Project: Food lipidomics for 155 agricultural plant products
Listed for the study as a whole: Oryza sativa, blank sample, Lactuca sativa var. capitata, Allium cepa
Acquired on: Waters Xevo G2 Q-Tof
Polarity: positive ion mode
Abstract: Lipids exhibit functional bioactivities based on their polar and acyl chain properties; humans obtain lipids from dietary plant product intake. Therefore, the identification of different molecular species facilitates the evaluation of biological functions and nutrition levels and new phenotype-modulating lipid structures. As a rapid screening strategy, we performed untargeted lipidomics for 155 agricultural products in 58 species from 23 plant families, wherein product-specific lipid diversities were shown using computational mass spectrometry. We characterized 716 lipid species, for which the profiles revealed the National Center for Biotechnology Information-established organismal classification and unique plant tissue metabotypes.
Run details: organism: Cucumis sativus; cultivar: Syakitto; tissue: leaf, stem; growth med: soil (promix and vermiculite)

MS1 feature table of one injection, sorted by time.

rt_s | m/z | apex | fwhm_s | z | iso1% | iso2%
607 | 744.507 | 5.2e2 | 4 | - | - | -
607 | 111.092 | 8.9e2 | 6 | - | - | -
607 | 713.975 | 4.9e2 | 2 | - | - | -
607 | 1034.924 | 4.2e2 | 3 | - | - | -
607 | 894.541 | 9.7e2 | 2 | - | - | -
607 | 710.479 | 7.3e2 | 3 | - | - | -
607 | 780.550 | 5.4e2 | 2 | - | - | -
607 | 301.214 | 4.3e2 | 3 | - | - | -
607 | 693.438 | 4.3e2 | 3 | - | - | -
607 | 1427.989 | 3.5e2 | 2 | - | - | -
607 | 758.555 | 7.1e2 | 3 | - | - | -
607 | 779.536 | 4.2e2 | 2 | - | - | -
608 | 688.500 | 8.0e2 | 2 | - | - | -
608 | 744.002 | 4.3e2 | 2 | - | - | -
608 | 199.170 | 3.9e2 | 9 | - | - | -
608 | 757.545 | 7.2e2 | 1 | - | - | -
608 | 171.151 | 5.4e2 | 9 | - | - | -
608 | 137.108 | 3.7e2 | 2 | - | - | -
609 | 893.534 | 7.8e2 | 11 | - | - | -
609 | 910.828 | 5.3e2 | 2 | - | - | -
609 | 536.440 | 1.1e3 | 3 | - | - | -
609 | 301.216 | 7.8e2 | 3 | - | - | -
609 | 688.483 | 1.2e3 | 6 | 1 | 43 | -
610 | 778.528 | 4.2e2 | 5 | - | - | -
610 | 894.558 | 7.2e2 | 2 | - | - | -
610 | 279.156 | 4.3e2 | 3 | - | - | -
610 | 1048.918 | 5.2e2 | 1 | - | - | -
610 | 693.451 | 4.2e2 | 4 | - | - | -
610 | 912.866 | 5.5e2 | 2 | - | - | -
610 | 710.466 | 4.7e2 | 3 | - | - | -
610 | 892.533 | 4.2e2 | 1 | - | - | -
610 | 158.152 | 4.0e2 | 2 | - | - | -
611 | 125.107 | 7.4e2 | 2 | - | - | -
611 | 427.378 | 6.5e2 | 4 | - | - | -
611 | 691.504 | 4.1e2 | 3 | - | - | -
611 | 114.093 | 7.1e2 | 1 | - | - | -
611 | 450.352 | 4.9e2 | 2 | - | - | -
611 | 885.838 | 1.2e3 | 5 | - | - | -
611 | 535.425 | 3.8e2 | 1 | - | - | -
611 | 872.575 | 8.7e2 | 5 | - | - | -
611 | 907.526 | 8.6e2 | 3 | 1 | 59 | -
611 | 713.484 | 5.7e2 | 3 | - | - | -
611 | 926.876 | 4.9e2 | 5 | - | - | -
612 | 872.563 | 7.6e2 | 3 | - | - | -
612 | 129.104 | 5.6e2 | 5 | - | - | -
612 | 111.095 | 9.5e2 | 2 | - | - | -
612 | 207.160 | 6.3e2 | 4 | - | - | -
612 | 125.110 | 5.4e2 | 4 | - | - | -
612 | 129.107 | 5.3e2 | 5 | - | - | -
612 | 887.837 | 5.1e2 | 1 | - | - | -
612 | 1191.987 | 4.2e2 | 2 | - | - | -
612 | 710.443 | 4.2e2 | 2 | - | - | -
612 | 1020.878 | 3.5e2 | 2 | - | - | -
613 | 884.833 | 1.6e3 | 5 | - | - | -
613 | 688.496 | 1.1e3 | 2 | - | - | -
613 | 710.477 | 6.6e2 | 3 | - | - | -
613 | 139.124 | 5.1e2 | 4 | - | - | -
613 | 886.816 | 7.6e2 | 2 | - | - | -
613 | 155.118 | 6.7e2 | 5 | - | - | -
613 | 427.368 | 5.8e2 | 5 | - | - | -
613 | 927.860 | 4.7e2 | 2 | - | - | -
613 | 837.818 | 3.8e2 | 2 | - | - | -
613 | 137.111 | 3.6e2 | 7 | - | - | -
614 | 872.533 | 7.5e2 | 2 | - | - | -
614 | 712.473 | 6.0e2 | 4 | - | - | -
614 | 756.535 | 4.2e2 | 2 | - | - | -
614 | 536.435 | 1.6e3 | 7 | 1 | 26 | -
614 | 1090.939 | 6.4e2 | 5 | - | - | -
614 | 714.500 | 5.9e2 | 3 | - | - | -
614 | 894.551 | 4.4e2 | 5 | - | - | -
614 | 689.482 | 3.5e2 | 3 | - | - | -
614 | 871.577 | 1.0e3 | 2 | - | - | -
614 | 884.862 | 1.0e3 | 3 | - | - | -
614 | 712.486 | 9.7e2 | 15 | - | - | -
614 | 892.509 | 4.0e2 | 2 | - | - | -
615 | 1017.908 | 1.5e3 | 6 | - | - | -
615 | 887.840 | 1.0e3 | 5 | - | - | -
615 | 1050.904 | 6.5e2 | 7 | - | - | -
615 | 171.140 | 4.8e2 | 4 | - | - | -
615 | 156.141 | 4.6e2 | 5 | - | - | -
615 | 1065.752 | 9.9e2 | 4 | 1 | 88 | -
615 | 1092.942 | 3.8e2 | 5 | - | - | -
616 | 713.497 | 5.6e2 | 4 | - | - | -
616 | 1046.944 | 4.8e2 | 3 | 1 | 76 | -
617 | 886.843 | 1.5e3 | 6 | - | - | -
617 | 151.124 | 6.4e2 | 3 | - | - | -
617 | 1577.418 | 4.4e2 | 6 | - | - | -
617 | 392.285 | 6.8e2 | 8 | - | - | -
617 | 1020.923 | 5.2e2 | 3 | - | - | -
617 | 712.504 | 4.6e2 | 5 | - | - | -
617 | 537.455 | 4.5e2 | 3 | - | - | -
617 | 1574.384 | 4.2e2 | 3 | - | - | -
617 | 950.812 | 4.1e2 | 3 | - | - | -
617 | 710.467 | 4.0e2 | 6 | - | - | -
618 | 188.959 | 1.0e3 | 15 | - | - | -
618 | 690.506 | 6.5e2 | 2 | 1 | 28 | -
618 | 1006.937 | 4.0e2 | 3 | - | - | -
618 | 125.113 | 3.5e2 | 3 | - | - | -
618 | 671.462 | 8.6e2 | 3 | - | - | -
618 | 156.137 | 4.0e2 | 1 | - | - | -
618 | 167.037 | 3.7e2 | 3 | - | - | -
618 | 871.571 | 1.2e3 | 5 | - | - | -
618 | 183.148 | 8.4e2 | 8 | - | - | -
618 | 693.448 | 4.8e2 | 10 | - | - | -
618 | 1573.394 | 3.8e2 | 3 | - | - | -
618 | 895.527 | 6.4e2 | 2 | - | - | -
618 | 1573.427 | 5.5e2 | 5 | - | - | -
618 | 710.483 | 5.4e2 | 2 | - | - | -
618 | 909.865 | 4.2e2 | 2 | - | - | -
619 | 887.826 | 7.7e2 | 1 | - | - | -
619 | 756.546 | 7.5e2 | 3 | - | - | -
619 | 338.339 | 5.8e2 | 1 | - | - | -
619 | 301.220 | 5.5e2 | 7 | - | - | -
619 | 1004.904 | 5.3e2 | 2 | 1 | 53 | -
619 | 758.571 | 4.8e2 | 1 | - | - | -
619 | 279.161 | 4.1e2 | 6 | - | - | -
619 | 691.496 | 3.9e2 | 3 | - | - | -
619 | 1005.952 | 3.7e2 | 2 | - | - | -
619 | 978.880 | 1.6e3 | 2 | - | - | -
619 | 688.482 | 9.7e2 | 2 | - | - | -
619 | 1572.385 | 4.8e2 | 2 | - | - | -
619 | 536.438 | 1.3e3 | 13 | - | - | -
619 | 1574.437 | 8.6e2 | 2 | - | - | -
619 | 167.039 | 5.5e2 | 3 | - | - | -
619 | 688.500 | 8.5e2 | 3 | 1 | 68 | -
619 | 114.092 | 8.5e2 | 1 | - | - | -
619 | 714.495 | 5.8e2 | 6 | - | - | -
619 | 695.458 | 4.3e2 | 3 | - | - | -
620 | 111.092 | 1.0e3 | 10 | - | - | -
620 | 1019.940 | 5.9e2 | 1 | - | - | -
620 | 689.489 | 5.9e2 | 3 | - | - | -
620 | 188.963 | 5.6e2 | 2 | - | - | -
620 | 198.155 | 3.9e2 | 2 | - | - | -
620 | 170.128 | 1.2e3 | 2 | - | - | -
620 | 142.127 | 6.1e2 | 3 | - | - | -
621 | 1575.394 | 7.4e2 | 3 | - | - | -
621 | 872.559 | 7.9e2 | 3 | - | - | -
621 | 778.526 | 4.0e2 | 3 | - | - | -
621 | 142.122 | 3.8e2 | 3 | - | - | -
621 | 1050.908 | 3.6e2 | 2 | - | - | -
621 | 716.535 | 3.5e2 | 1 | - | - | -
621 | 149.934 | 8.3e2 | 2 | - | - | -
621 | 1048.913 | 7.3e2 | 1 | - | - | -
621 | 1576.418 | 5.3e2 | 2 | - | - | -
621 | 691.510 | 3.5e2 | 3 | - | - | -
621 | 688.490 | 1.0e3 | 1 | - | - | -
622 | 147.936 | 8.9e2 | 2 | - | - | -
622 | 713.494 | 4.9e2 | 3 | - | - | -
622 | 151.126 | 4.8e2 | 2 | - | - | -
622 | 450.353 | 3.8e2 | 2 | - | - | -
622 | 188.957 | 7.3e2 | 2 | - | - | -
622 | 207.159 | 4.7e2 | 2 | - | - | -
622 | 690.516 | 7.1e2 | 4 | - | - | -
622 | 427.377 | 5.8e2 | 7 | - | - | -
623 | 872.571 | 7.9e2 | 6 | - | - | -
623 | 934.895 | 4.7e2 | 2 | - | - | -
623 | 711.477 | 4.0e2 | 3 | - | - | -
623 | 940.864 | 3.7e2 | 2 | - | - | -
623 | 1048.892 | 5.3e2 | 2 | - | - | -
623 | 167.037 | 4.0e2 | 5 | - | - | -
623 | 922.862 | 3.6e2 | 2 | 1 | 60 | -
623 | 871.544 | 5.5e2 | 2 | - | - | -
623 | 285.224 | 3.4e2 | 2 | - | - | -
624 | 149.930 | 9.0e2 | 4 | - | - | -
624 | 392.287 | 5.2e2 | 3 | - | - | -
624 | 279.161 | 4.8e2 | 2 | - | - | -
624 | 692.512 | 3.7e2 | 2 | - | - | -
624 | 792.553 | 8.3e2 | 1 | - | - | -
624 | 537.439 | 5.5e2 | 5 | - | - | -
624 | 171.150 | 5.3e2 | 10 | - | - | -
624 | 392.279 | 3.7e2 | 2 | - | - | -
624 | 158.157 | 5.0e2 | 2 | - | - | -
624 | 170.158 | 3.9e2 | 3 | - | - | -
624 | 450.345 | 3.7e2 | 2 | - | - | -
625 | 207.162 | 3.9e2 | 1 | - | - | -
625 | 690.496 | 7.6e2 | 6 | - | - | -
625 | 715.502 | 3.7e2 | 2 | - | - | -
625 | 139.124 | 5.2e2 | 5 | - | - | -
625 | 129.104 | 4.5e2 | 3 | - | - | -
626 | 714.511 | 4.9e2 | 7 | - | - | -
626 | 149.932 | 1.0e3 | 7 | - | - | -
626 | 128.110 | 7.6e2 | 2 | - | - | -
626 | 710.473 | 6.3e2 | 3 | - | - | -
626 | 793.565 | 5.4e2 | 2 | - | - | -
626 | 450.357 | 3.5e2 | 2 | - | - | -
626 | 712.501 | 8.3e2 | 3 | - | - | -
626 | 886.842 | 6.8e2 | 1 | - | - | -
626 | 894.519 | 4.2e2 | 3 | - | - | -
627 | 128.107 | 1.2e3 | 4 | - | - | -
627 | 688.493 | 1.1e3 | 6 | - | - | -
627 | 714.499 | 5.2e2 | 3 | - | - | -
627 | 967.900 | 7.3e2 | 2 | - | - | -
627 | 409.382 | 5.6e2 | 5 | - | - | -
627 | 149.021 | 5.3e2 | 5 | - | - | -
627 | 892.530 | 4.4e2 | 3 | - | - | -
627 | 716.521 | 3.6e2 | 7 | - | - | -
627 | 871.583 | 1.0e3 | 3 | 1 | 75 | -
627 | 689.497 | 7.0e2 | 6 | - | - | -
627 | 139.120 | 4.2e2 | 2 | - | - | -
627 | 673.475 | 4.1e2 | 2 | - | - | -
627 | 301.216 | 4.1e2 | 2 | - | - | -
628 | 887.831 | 9.2e2 | 4 | - | - | -
628 | 898.860 | 3.6e2 | 6 | - | - | -
628 | 871.564 | 1.5e3 | 6 | - | - | -
628 | 893.532 | 1.1e3 | 4 | - | - | -
628 | 758.548 | 6.6e2 | 1 | - | - | -
628 | 969.929 | 4.4e2 | 1 | - | - | -
628 | 1017.721 | 3.5e2 | 2 | - | - | -
628 | 756.548 | 7.5e2 | 1 | - | - | -
629 | 894.549 | 7.1e2 | 4 | 1 | 54 | -
629 | 922.889 | 5.7e2 | 8 | - | - | -
629 | 892.522 | 4.3e2 | 4 | - | - | -
629 | 450.353 | 4.2e2 | 3 | - | - | -
629 | 778.544 | 5.0e2 | 2 | - | - | -
629 | 155.119 | 7.1e2 | 8 | - | - | -
629 | 151.127 | 4.6e2 | 2 | - | - | -
629 | 886.835 | 1.2e3 | 2 | - | - | -
629 | 872.571 | 9.4e2 | 3 | - | - | -
630 | 392.287 | 6.9e2 | 4 | - | - | -
630 | 279.158 | 5.2e2 | 2 | - | - | -
630 | 693.447 | 4.8e2 | 2 | - | - | -
630 | 188.960 | 1.2e3 | 8 | - | - | -
630 | 125.109 | 8.3e2 | 2 | - | - | -
630 | 537.446 | 6.4e2 | 2 | - | - | -
630 | 151.123 | 6.2e2 | 7 | - | - | -
630 | 427.365 | 5.7e2 | 4 | - | - | -
630 | 158.152 | 4.0e2 | 2 | - | - | -
630 | 894.531 | 7.5e2 | 3 | - | - | -
630 | 887.846 | 6.1e2 | 3 | - | - | -
630 | 886.808 | 5.1e2 | 2 | - | - | -
630 | 888.833 | 4.9e2 | 2 | - | - | -
630 | 137.109 | 3.5e2 | 3 | - | - | -
630 | 710.471 | 7.4e2 | 2 | - | - | -
631 | 893.515 | 1.1e3 | 2 | - | - | -
631 | 688.495 | 1.1e3 | 4 | - | - | -
631 | 757.549 | 4.6e2 | 2 | - | - | -
631 | 671.453 | 4.0e2 | 2 | - | - | -
631 | 693.459 | 3.9e2 | 3 | 1 | 69 | -
631 | 185.127 | 3.5e2 | 2 | - | - | -
631 | 923.879 | 3.5e2 | 4 | - | - | -
631 | 188.956 | 8.9e2 | 3 | - | - | -
631 | 409.371 | 4.3e2 | 2 | - | - | -
631 | 302.219 | 4.0e2 | 2 | - | - | -
631 | 964.902 | 3.6e2 | 2 | - | - | -
632 | 956.912 | 1.4e3 | 4 | - | - | -
632 | 170.132 | 1.2e3 | 2 | - | - | -
632 | 149.025 | 9.0e2 | 7 | - | - | -
632 | 171.150 | 5.5e2 | 7 | - | - | -
632 | 825.806 | 3.5e2 | 2 | - | - | -
632 | 149.937 | 5.8e2 | 3 | - | - | -
632 | 955.922 | 4.7e2 | 1 | - | - | -
632 | 690.503 | 9.0e2 | 7 | - | - | -
632 | 409.387 | 6.3e2 | 2 | - | - | -
633 | 955.888 | 9.5e2 | 3 | - | - | -
633 | 756.552 | 6.3e2 | 3 | - | - | -
633 | 301.212 | 3.5e2 | 5 | - | - | -
633 | 147.933 | 1.2e3 | 7 | - | - | -
633 | 907.527 | 3.8e2 | 2 | - | - | -
633 | 537.445 | 3.6e2 | 2 | - | - | -
634 | 871.560 | 1.5e3 | 2 | - | - | -
634 | 957.918 | 5.5e2 | 3 | - | - | -
634 | 825.820 | 4.5e2 | 2 | - | - | -
634 | 893.541 | 1.2e3 | 1 | - | - | -
634 | 955.879 | 6.1e2 | 3 | - | - | -
634 | 895.535 | 6.0e2 | 2 | - | - | -
634 | 908.517 | 4.4e2 | 2 | - | - | -
634 | 536.432 | 7.4e2 | 7 | - | - | -
634 | 155.123 | 4.2e2 | 6 | - | - | -
634 | 167.037 | 3.7e2 | 3 | - | - | -
634 | 986.893 | 4.5e2 | 2 | - | - | -
635 | 695.454 | 3.5e2 | 2 | - | - | -
635 | 713.494 | 3.4e2 | 6 | - | - | -
635 | 693.442 | 4.0e2 | 1 | - | - | -
635 | 894.536 | 6.8e2 | 3 | - | - | -
635 | 892.528 | 5.0e2 | 3 | - | - | -
635 | 537.430 | 5.0e2 | 3 | - | - | -
635 | 450.359 | 3.6e2 | 3 | - | - | -
635 | 711.462 | 3.6e2 | 2 | - | - | -
635 | 427.380 | 6.7e2 | 5 | - | - | -
635 | 980.902 | 6.0e2 | 3 | - | - | -
635 | 156.142 | 4.9e2 | 4 | - | - | -
635 | 151.118 | 3.7e2 | 3 | - | - | -
636 | 149.933 | 1.2e3 | 7 | - | - | -
636 | 142.124 | 8.8e2 | 2 | - | - | -
636 | 1020.937 | 7.3e2 | 5 | - | - | -
636 | 825.812 | 3.5e2 | 2 | - | - | -
636 | 149.027 | 7.2e2 | 3 | - | - | -
636 | 893.537 | 7.9e2 | 3 | - | - | -
636 | 1019.912 | 5.6e2 | 4 | - | - | -
636 | 190.950 | 5.0e2 | 3 | - | - | -
636 | 1219.026 | 3.5e2 | 4 | 1 | 114 | -
636 | 183.153 | 6.4e2 | 2 | - | - | -
636 | 1007.936 | 3.8e2 | 1 | - | - | -
636 | 1219.054 | 3.6e2 | 2 | - | - | -
637 | 279.160 | 5.7e2 | 4 | - | - | -
637 | 188.964 | 5.3e2 | 3 | - | - | -
637 | 171.154 | 7.1e2 | 3 | - | - | -
637 | 689.491 | 6.5e2 | 6 | - | - | -
637 | 710.474 | 6.2e2 | 8 | - | - | -
637 | 241.204 | 3.9e2 | 4 | - | - | -
638 | 427.373 | 5.0e2 | 4 | - | - | -
638 | 966.883 | 4.4e2 | 1 | - | - | -
638 | 894.549 | 5.4e2 | 6 | 1 | 63 | -
638 | 171.144 | 5.3e2 | 3 | - | - | -
639 | 537.439 | 3.9e2 | 4 | - | - | -
639 | 112.113 | 3.7e2 | 4 | - | - | -
639 | 1019.953 | 3.5e2 | 2 | - | - | -
639 | 688.490 | 1.5e3 | 5 | - | - | -
639 | 872.579 | 8.8e2 | 4 | - | - | -
639 | 955.901 | 7.9e2 | 2 | - | - | -
639 | 156.138 | 4.7e2 | 7 | - | - | -
639 | 139.122 | 4.5e2 | 3 | - | - | -
639 | 893.556 | 7.2e2 | 3 | - | - | -
639 | 778.540 | 4.3e2 | 2 | - | - | -
639 | 137.106 | 3.8e2 | 2 | - | - | -
639 | 207.157 | 3.6e2 | 2 | - | - | -
640 | 129.103 | 6.7e2 | 4 | - | - | -
640 | 693.445 | 5.1e2 | 4 | - | - | -
640 | 167.032 | 4.4e2 | 4 | - | - | -
640 | 1008.956 | 3.6e2 | 3 | - | - | -
640 | 966.918 | 5.6e2 | 3 | - | - | -
640 | 190.958 | 1.0e3 | 22 | - | - | -
640 | 183.149 | 8.5e2 | 3 | - | - | -
640 | 967.903 | 5.2e2 | 2 | - | - | -
640 | 409.381 | 8.1e2 | 5 | - | - | -
640 | 114.092 | 6.6e2 | 7 | - | - | -
641 | 871.571 | 1.3e3 | 9 | - | - | -
641 | 953.883 | 1.2e3 | 2 | - | - | -
641 | 149.019 | 5.5e2 | 2 | - | - | -
641 | 301.211 | 4.7e2 | 2 | - | - | -
641 | 170.136 | 5.7e2 | 2 | - | - | -
641 | 183.153 | 7.1e2 | 3 | - | - | -
641 | 956.900 | 4.7e2 | 3 | - | - | -
641 | 953.901 | 1.2e3 | 5 | - | - | -
641 | 966.885 | 5.1e2 | 4 | - | - | -
641 | 450.363 | 4.9e2 | 1 | - | - | -
641 | 941.885 | 4.2e2 | 2 | - | - | -
641 | 956.935 | 3.7e2 | 4 | - | - | -
642 | 914.860 | 1.1e3 | 2 | - | - | -
642 | 536.421 | 1.1e3 | 2 | - | - | -
642 | 392.292 | 6.2e2 | 2 | - | - | -
642 | 427.378 | 5.6e2 | 4 | - | - | -
642 | 151.119 | 7.1e2 | 2 | - | - | -
642 | 199.172 | 5.4e2 | 1 | - | - | -
642 | 941.913 | 4.7e2 | 3 | - | - | -
642 | 691.511 | 4.5e2 | 3 | - | - | -
642 | 711.479 | 4.2e2 | 2 | - | - | -
642 | 1028.981 | 4.1e2 | 3 | - | - | -
642 | 918.836 | 4.0e2 | 2 | - | - | -
642 | 114.088 | 3.5e2 | 2 | - | - | -
642 | 171.150 | 7.2e2 | 5 | - | - | -
642 | 967.916 | 6.0e2 | 2 | - | - | -
642 | 338.345 | 4.5e2 | 2 | - | - | -
642 | 183.148 | 7.1e2 | 2 | - | - | -
642 | 125.106 | 6.3e2 | 7 | - | - | -
642 | 940.893 | 5.1e2 | 3 | - | - | -
643 | 954.912 | 1.7e3 | 5 | 1 | 71 | -
643 | 155.120 | 7.5e2 | 2 | - | - | -
643 | 207.155 | 5.9e2 | 2 | - | - | -
643 | 1027.007 | 5.7e2 | 1 | 1 | 82 | -
643 | 936.896 | 7.7e2 | 4 | - | - | -
644 | 894.534 | 4.9e2 | 2 | 1 | 71 | -
644 | 301.222 | 4.8e2 | 6 | - | - | -
644 | 714.509 | 4.7e2 | 5 | - | - | -
644 | 695.475 | 4.3e2 | 2 | - | - | -
644 | 183.153 | 5.5e2 | 1 | - | - | -
644 | 915.871 | 4.1e2 | 2 | - | - | -
644 | 710.470 | 5.3e2 | 3 | - | - | -
644 | 207.160 | 4.2e2 | 3 | - | - | -
645 | 169.133 | 1.7e3 | 20 | - | - | -
645 | 936.883 | 7.0e2 | 2 | - | - | -
645 | 158.155 | 4.0e2 | 2 | - | - | -
645 | 780.549 | 4.0e2 | 2 | - | - | -
645 | 142.125 | 3.9e2 | 3 | - | - | -
645 | 962.928 | 3.9e2 | 2 | - | - | -
645 | 893.540 | 8.2e2 | 10 | - | - | -
645 | 671.457 | 6.4e2 | 1 | - | - | -
645 | 689.502 | 5.5e2 | 1 | - | - | -
645 | 1028.982 | 4.3e2 | 1 | - | - | -
645 | 279.154 | 3.8e2 | 7 | - | - | -
645 | 871.574 | 1.1e3 | 12 | - | - | -
645 | 199.173 | 5.6e2 | 2 | - | - | -
645 | 864.852 | 4.6e2 | 5 | - | - | -
645 | 758.565 | 3.7e2 | 2 | - | - | -
645 | 1026.992 | 4.8e2 | 6 | - | - | -
645 | 778.529 | 3.5e2 | 4 | - | - | -
646 | 1127.065 | 1.2e3 | 4 | 1 | 92 | -
646 | 865.841 | 3.9e2 | 2 | - | - | -
646 | 690.521 | 3.7e2 | 2 | - | - | -
646 | 151.123 | 9.9e2 | 2 | - | - | -
646 | 536.434 | 9.3e2 | 5 | - | - | -
646 | 188.960 | 7.4e2 | 2 | - | - | -
646 | 155.118 | 7.1e2 | 7 | - | - | -
646 | 691.507 | 4.0e2 | 5 | - | - | -
646 | 690.493 | 7.7e2 | 2 | - | - | -
646 | 1027.005 | 4.3e2 | 2 | - | - | -
646 | 155.122 | 3.5e2 | 2 | - | - | -
647 | 183.147 | 1.3e3 | 2 | - | - | -
647 | 147.932 | 1.2e3 | 36 | - | - | -
647 | 978.875 | 6.8e2 | 2 | 1 | 78 | -
